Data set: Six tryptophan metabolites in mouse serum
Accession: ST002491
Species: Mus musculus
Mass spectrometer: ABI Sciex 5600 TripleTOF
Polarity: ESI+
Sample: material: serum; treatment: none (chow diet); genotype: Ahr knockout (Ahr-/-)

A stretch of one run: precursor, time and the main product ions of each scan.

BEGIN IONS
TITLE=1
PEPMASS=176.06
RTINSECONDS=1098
79.0556 61
81.0720 16
92.9012 67
93.9016 67
106.0723 71
130.0585 39
134.1010 100
160.1105 87
END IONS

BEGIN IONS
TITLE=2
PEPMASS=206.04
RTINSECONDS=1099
56.9677 17
73.0271 58
124.0843 100
131.0051 51
END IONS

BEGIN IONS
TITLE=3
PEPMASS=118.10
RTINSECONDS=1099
55.9363 2
58.0643 100
58.9503 1
59.0728 21
59.9302 17
61.9266 7
72.9322 4
76.9323 7
89.9415 3
END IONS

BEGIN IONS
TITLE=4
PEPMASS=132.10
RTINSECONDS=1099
55.9336 1
61.9278 8
62.9289 100
63.9265 3
72.9319 5
90.9024 11
102.9489 6
103.9563 33
END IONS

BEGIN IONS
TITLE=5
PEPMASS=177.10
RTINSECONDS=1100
57.9337 20
77.0438 15
79.0549 23
81.0726 57
91.0635 12
94.8977 84
94.9074 13
98.9587 9
100.9581 17
135.9293 100
149.0235 89
END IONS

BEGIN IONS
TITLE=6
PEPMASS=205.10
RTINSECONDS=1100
93.0693 22
123.0799 100
159.0753 10
163.0657 40
END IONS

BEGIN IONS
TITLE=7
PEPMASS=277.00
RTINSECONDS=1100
157.0505 100
END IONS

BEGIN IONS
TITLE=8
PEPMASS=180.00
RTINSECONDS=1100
81.0669 22
94.0791 94
106.0752 100
162.1307 93
END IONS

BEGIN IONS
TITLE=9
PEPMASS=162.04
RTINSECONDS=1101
70.0623 19
72.0395 5
73.0281 100
79.0561 7
88.0804 8
115.9654 3
116.0712 57
144.0629 3
144.0701 10
145.0927 7
146.0993 7
147.1051 3
END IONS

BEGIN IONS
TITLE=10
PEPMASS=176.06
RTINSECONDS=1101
92.0562 11
93.9019 45
120.0866 50
134.9276 100
146.1001 14
160.1139 58
END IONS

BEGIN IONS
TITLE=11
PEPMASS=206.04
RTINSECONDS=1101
164.9075 100
END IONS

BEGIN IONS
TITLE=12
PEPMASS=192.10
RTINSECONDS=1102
119.9528 100
END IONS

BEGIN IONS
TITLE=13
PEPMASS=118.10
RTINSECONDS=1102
55.9384 5
56.9405 5
58.0658 100
59.0721 25
59.9310 13
61.9270 8
72.9375 3
76.9321 20
89.9415 7
END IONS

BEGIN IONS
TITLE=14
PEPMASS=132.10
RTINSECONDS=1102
62.9292 100
63.9287 4
90.8977 5
90.9035 14
92.0582 5
102.9561 10
103.9579 20
END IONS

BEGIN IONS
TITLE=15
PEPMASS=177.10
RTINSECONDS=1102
57.9321 6
59.9302 7
91.0499 22
94.8987 61
98.9664 25
117.0655 28
135.1179 20
135.9249 100
148.9935 21
149.0243 60
149.0331 36
177.1003 6
END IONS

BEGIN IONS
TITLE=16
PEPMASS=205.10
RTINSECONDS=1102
56.9639 49
93.0682 24
123.0806 100
END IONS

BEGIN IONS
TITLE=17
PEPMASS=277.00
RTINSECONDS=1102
231.1803 100
END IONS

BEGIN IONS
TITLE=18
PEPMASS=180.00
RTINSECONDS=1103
73.0320 25
92.0494 28
108.0805 60
134.0951 100
END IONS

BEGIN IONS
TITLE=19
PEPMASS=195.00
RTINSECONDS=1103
65.0397 11
67.0516 6
77.0376 33
91.0574 3
93.0311 9
95.0477 72
95.0839 3
121.0270 57
121.0599 3
149.0581 25
151.0717 8
163.0731 21
167.0697 100
177.0881 8
END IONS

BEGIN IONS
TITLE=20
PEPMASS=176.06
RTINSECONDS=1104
93.9025 90
93.9307 20
116.0530 45
145.0878 100
END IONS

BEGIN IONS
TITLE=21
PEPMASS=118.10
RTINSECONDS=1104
55.9317 1
56.9465 3
57.9366 6
58.0654 100
59.0742 20
59.9285 16
61.9280 21
63.9283 1
72.9400 16
76.9317 31
76.9433 4
89.9343 1
END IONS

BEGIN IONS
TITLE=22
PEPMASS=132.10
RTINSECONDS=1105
62.9281 100
90.9074 12
103.9465 5
103.9574 29
END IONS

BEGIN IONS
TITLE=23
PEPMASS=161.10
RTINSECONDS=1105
84.9611 7
91.0529 44
114.9539 23
119.0803 16
119.0883 43
133.0634 100
133.0993 33
146.0856 56
END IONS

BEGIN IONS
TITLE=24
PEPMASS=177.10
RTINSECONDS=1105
65.0386 41
77.0406 7
91.0569 18
93.0354 4
94.9020 34
100.9551 12
121.0282 26
135.9261 100
149.0232 80
159.0807 5
END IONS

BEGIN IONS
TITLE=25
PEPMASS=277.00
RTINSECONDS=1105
202.9836 100
END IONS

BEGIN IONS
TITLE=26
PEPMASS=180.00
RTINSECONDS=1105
55.0537 100
94.0676 44
END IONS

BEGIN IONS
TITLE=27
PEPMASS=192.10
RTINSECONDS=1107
91.0537 100
END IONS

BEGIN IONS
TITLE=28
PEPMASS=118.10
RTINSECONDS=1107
51.0217 2
57.9362 5
58.0648 100
59.0725 37
59.9317 20
71.9264 6
72.9338 7
72.9399 3
76.9325 15
98.9605 1
END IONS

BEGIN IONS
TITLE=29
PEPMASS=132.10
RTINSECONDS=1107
58.0636 2
62.9284 100
90.9021 14
102.9518 7
103.9543 35
END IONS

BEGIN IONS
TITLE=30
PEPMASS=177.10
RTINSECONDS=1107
59.9268 5
65.0365 7
91.0523 9
94.9007 62
98.9594 13
121.0239 7
129.0747 7
135.9256 100
149.0205 42
159.1149 8
END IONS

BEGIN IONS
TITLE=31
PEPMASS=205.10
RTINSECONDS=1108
72.0489 15
79.0509 8
91.0490 34
117.9596 49
123.0798 100
149.0242 66
END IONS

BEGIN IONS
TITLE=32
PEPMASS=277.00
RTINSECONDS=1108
119.0500 93
183.0322 58
199.0276 100
261.0879 46
END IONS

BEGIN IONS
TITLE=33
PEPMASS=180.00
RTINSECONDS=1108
55.9836 43
73.0269 25
134.0327 100
END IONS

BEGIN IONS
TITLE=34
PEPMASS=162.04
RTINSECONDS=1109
57.9325 2
70.0630 22
73.0287 100
116.0720 41
130.0583 5
132.0880 5
134.0648 11
144.0649 16
146.0890 20
END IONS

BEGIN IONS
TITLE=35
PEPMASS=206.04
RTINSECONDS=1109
160.1033 100
END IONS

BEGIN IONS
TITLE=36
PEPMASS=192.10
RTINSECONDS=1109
119.0523 100
END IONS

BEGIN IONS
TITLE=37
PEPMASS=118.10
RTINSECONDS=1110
55.9382 3
58.0648 100
59.0714 26
59.9290 20
61.9282 3
71.9283 5
72.9349 8
76.9321 23
END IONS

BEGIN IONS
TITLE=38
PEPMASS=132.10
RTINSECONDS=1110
60.0465 4
61.9271 8
62.9290 100
71.9274 2
72.9269 2
73.9363 7
89.9360 4
90.9010 9
103.9547 34
END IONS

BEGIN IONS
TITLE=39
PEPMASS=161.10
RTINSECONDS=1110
91.0561 43
105.0710 30
115.0528 28
133.0661 100
146.0826 19
END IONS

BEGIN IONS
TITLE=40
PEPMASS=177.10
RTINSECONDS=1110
59.9276 16
65.0405 26
93.0297 4
94.8984 73
98.9623 19
121.0288 23
131.0841 44
135.9254 87
135.9460 20
149.0232 100
159.0760 37
177.1016 17
END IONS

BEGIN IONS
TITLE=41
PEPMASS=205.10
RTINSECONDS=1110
91.0559 39
123.0743 34
149.0279 100
END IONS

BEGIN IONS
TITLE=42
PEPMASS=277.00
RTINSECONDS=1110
119.0501 83
183.0362 100
235.1679 57
END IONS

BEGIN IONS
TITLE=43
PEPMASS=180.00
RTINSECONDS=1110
73.0276 100
END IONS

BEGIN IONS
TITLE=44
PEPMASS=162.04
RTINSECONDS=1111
57.9331 10
70.0599 5
70.0655 29
73.0276 100
88.0769 15
99.9681 19
116.0713 45
116.1104 14
131.0719 4
132.0790 4
144.0665 4
146.0987 15
END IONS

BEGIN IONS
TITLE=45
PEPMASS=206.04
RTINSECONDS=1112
94.0768 67
118.0701 100
END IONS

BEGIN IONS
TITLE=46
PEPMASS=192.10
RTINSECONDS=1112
133.9029 100
END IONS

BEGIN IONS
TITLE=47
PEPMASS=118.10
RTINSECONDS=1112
55.9379 2
57.9363 2
58.0645 100
59.0760 23
59.9299 16
61.9286 10
63.9302 3
71.9288 2
72.9354 8
72.9407 6
76.9309 18
89.9446 4
END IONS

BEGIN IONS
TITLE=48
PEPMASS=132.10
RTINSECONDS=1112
61.9282 4
62.9282 100
90.9003 2
103.9544 41
END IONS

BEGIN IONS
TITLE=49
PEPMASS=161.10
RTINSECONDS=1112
57.9341 16
65.0365 9
77.0365 48
89.0340 31
105.0720 33
133.0631 62
133.0981 100
145.0746 13
146.0815 20
161.1004 55
END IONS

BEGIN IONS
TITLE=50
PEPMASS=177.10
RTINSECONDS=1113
59.9290 14
91.0565 21
93.0670 8
94.9000 65
98.9606 4
121.0401 22
135.9307 100
149.0241 94
159.0696 6
177.1038 17
END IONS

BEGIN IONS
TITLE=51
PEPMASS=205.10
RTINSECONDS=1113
103.0539 33
123.0798 100
149.0289 15
END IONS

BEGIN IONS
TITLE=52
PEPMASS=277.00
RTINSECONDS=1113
105.0691 22
119.0515 72
231.1800 100
235.1882 67
END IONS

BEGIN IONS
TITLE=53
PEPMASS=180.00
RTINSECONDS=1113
107.0512 100
108.0767 50
END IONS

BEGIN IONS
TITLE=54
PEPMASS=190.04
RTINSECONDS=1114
148.8993 100
END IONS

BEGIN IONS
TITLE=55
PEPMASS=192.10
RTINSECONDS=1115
150.0885 100
END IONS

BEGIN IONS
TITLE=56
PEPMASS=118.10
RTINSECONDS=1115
51.9388 4
55.9350 3
58.0647 100
59.0738 31
59.9301 19
59.9384 3
61.9281 13
71.9315 3
72.9360 26
76.9328 13
89.9412 8
END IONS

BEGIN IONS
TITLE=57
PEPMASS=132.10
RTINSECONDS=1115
61.9271 9
62.9279 100
63.9290 2
73.9350 4
87.9517 6
90.9039 18
102.9593 8
103.9568 24
END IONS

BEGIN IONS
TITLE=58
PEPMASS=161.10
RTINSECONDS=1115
74.9361 16
77.0370 44
91.0536 81
105.0688 75
119.0860 40
143.0804 11
146.0842 44
161.0964 100
END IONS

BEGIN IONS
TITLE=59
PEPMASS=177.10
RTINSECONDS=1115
57.9336 11
65.0380 46
91.0524 24
94.8992 34
94.9055 17
98.9619 15
99.0083 15
107.0842 23
131.0851 23
135.9266 100
149.0257 36
159.1212 6
END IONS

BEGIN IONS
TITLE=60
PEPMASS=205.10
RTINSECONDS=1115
91.0500 29
123.0767 100
146.0603 97
149.0215 98
END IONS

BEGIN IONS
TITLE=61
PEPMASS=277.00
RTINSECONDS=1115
136.0792 100
231.1800 33
END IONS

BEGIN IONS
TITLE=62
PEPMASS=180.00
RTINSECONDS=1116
108.0805 100
END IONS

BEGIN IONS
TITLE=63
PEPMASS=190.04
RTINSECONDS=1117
160.1138 100
END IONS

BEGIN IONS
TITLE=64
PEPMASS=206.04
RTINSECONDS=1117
124.0838 100
END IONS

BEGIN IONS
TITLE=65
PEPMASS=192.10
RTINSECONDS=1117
192.1338 100
END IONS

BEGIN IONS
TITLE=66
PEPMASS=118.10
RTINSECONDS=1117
56.0508 3
58.0645 100
58.8917 1
59.0726 27
59.9281 11
59.9351 3
61.9264 4
61.9338 6
71.9281 2
72.9364 15
76.9328 18
89.9408 7
END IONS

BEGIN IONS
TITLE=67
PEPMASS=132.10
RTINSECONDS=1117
61.9265 12
62.9287 100
63.9264 10
72.9366 6
90.9025 11
103.9568 28
END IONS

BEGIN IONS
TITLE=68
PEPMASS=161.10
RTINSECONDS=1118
77.0360 27
91.0516 54
133.0666 100
133.1044 18
145.0748 37
146.0847 74
END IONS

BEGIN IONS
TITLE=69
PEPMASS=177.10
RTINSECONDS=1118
57.9348 3
59.9280 19
91.0517 18
93.0325 4
94.8988 40
135.9236 100
149.0177 74
END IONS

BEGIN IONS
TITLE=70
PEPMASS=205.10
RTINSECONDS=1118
123.0858 45
149.0227 50
149.0934 100
187.0716 56
END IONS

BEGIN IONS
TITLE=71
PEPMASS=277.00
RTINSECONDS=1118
79.0530 45
119.0508 56
133.0657 88
171.0810 100
235.1613 39
END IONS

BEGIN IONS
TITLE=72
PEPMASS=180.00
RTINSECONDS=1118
52.9402 56
53.9447 14
73.0301 33
108.0863 100
END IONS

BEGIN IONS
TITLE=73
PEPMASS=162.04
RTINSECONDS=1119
70.0625 7
72.0403 7
73.0276 100
98.9606 8
99.9665 6
116.0701 69
121.0870 3
132.0815 6
143.9658 13
146.0949 24
147.0967 15
END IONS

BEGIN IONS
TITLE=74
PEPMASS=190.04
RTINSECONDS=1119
144.0793 100
END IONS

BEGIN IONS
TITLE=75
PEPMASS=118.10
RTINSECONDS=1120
55.9338 3
56.0494 1
58.0647 100
59.0728 27
59.9279 7
61.9272 6
71.9292 2
72.9373 8
76.9327 23
89.9320 2
END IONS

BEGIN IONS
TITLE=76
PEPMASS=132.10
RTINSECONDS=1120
61.9281 9
62.9284 100
63.9274 8
90.9037 4
103.9538 26
END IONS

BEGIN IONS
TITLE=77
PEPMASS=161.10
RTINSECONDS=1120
77.0371 10
79.0560 10
90.0491 11
118.0380 25
133.0632 27
133.1006 100
146.0804 28
161.0979 73
END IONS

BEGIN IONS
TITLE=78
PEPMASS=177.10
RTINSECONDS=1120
65.0403 54
94.8970 78
98.9592 15
115.0558 21
116.0603 10
121.0653 5
135.9248 100
149.0206 87
149.0347 42
END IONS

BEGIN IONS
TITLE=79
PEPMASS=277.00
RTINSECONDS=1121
165.0561 100
235.1689 66
235.8502 13
239.9935 13
END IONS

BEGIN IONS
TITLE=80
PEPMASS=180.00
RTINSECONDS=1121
73.0258 100
END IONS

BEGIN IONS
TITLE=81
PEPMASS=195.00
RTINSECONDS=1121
51.0248 14
65.0360 14
67.0566 12
77.0381 75
93.0377 26
95.0480 78
95.0851 5
109.0983 5
121.0278 69
121.0660 14
139.0411 6
149.0587 31
163.0749 62
167.0695 100
END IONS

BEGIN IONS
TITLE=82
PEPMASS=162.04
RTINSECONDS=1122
57.9351 11
58.9428 2
70.0648 18
73.0273 100
99.9674 19
116.0724 62
143.9533 11
146.0917 4
END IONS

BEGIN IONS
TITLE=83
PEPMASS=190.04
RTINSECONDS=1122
148.8971 100
END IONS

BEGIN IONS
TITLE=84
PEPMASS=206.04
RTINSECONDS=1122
73.0273 100
END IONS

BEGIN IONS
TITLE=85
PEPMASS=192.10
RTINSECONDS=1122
73.0291 43
174.0945 100
END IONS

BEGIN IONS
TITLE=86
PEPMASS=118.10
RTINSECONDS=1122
55.9374 9
58.0650 100
59.0729 20
59.0806 5
59.9293 22
61.9277 3
63.9283 1
71.9265 8
72.9392 23
76.9329 17
89.9397 8
99.9498 3
END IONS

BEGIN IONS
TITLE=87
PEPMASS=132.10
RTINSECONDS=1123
61.9299 5
62.9282 100
63.9266 6
72.9392 21
90.9007 9
102.9525 4
103.9556 28
103.9651 6
104.9515 8
END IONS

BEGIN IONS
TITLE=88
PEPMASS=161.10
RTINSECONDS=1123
77.0374 44
79.0544 25
91.0525 7
91.0582 21
115.9610 23
118.0643 31
119.0860 47
133.0634 62
146.0862 65
161.1022 100
END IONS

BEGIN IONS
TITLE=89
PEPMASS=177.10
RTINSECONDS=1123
65.0402 15
91.0528 6
94.8985 65
121.0275 35
131.0786 22
135.9227 85
149.0220 100
END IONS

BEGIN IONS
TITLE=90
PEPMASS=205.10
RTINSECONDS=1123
115.0545 52
123.0811 100
149.0250 30
END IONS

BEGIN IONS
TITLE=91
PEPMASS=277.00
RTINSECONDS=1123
135.9758 100
231.1031 98
END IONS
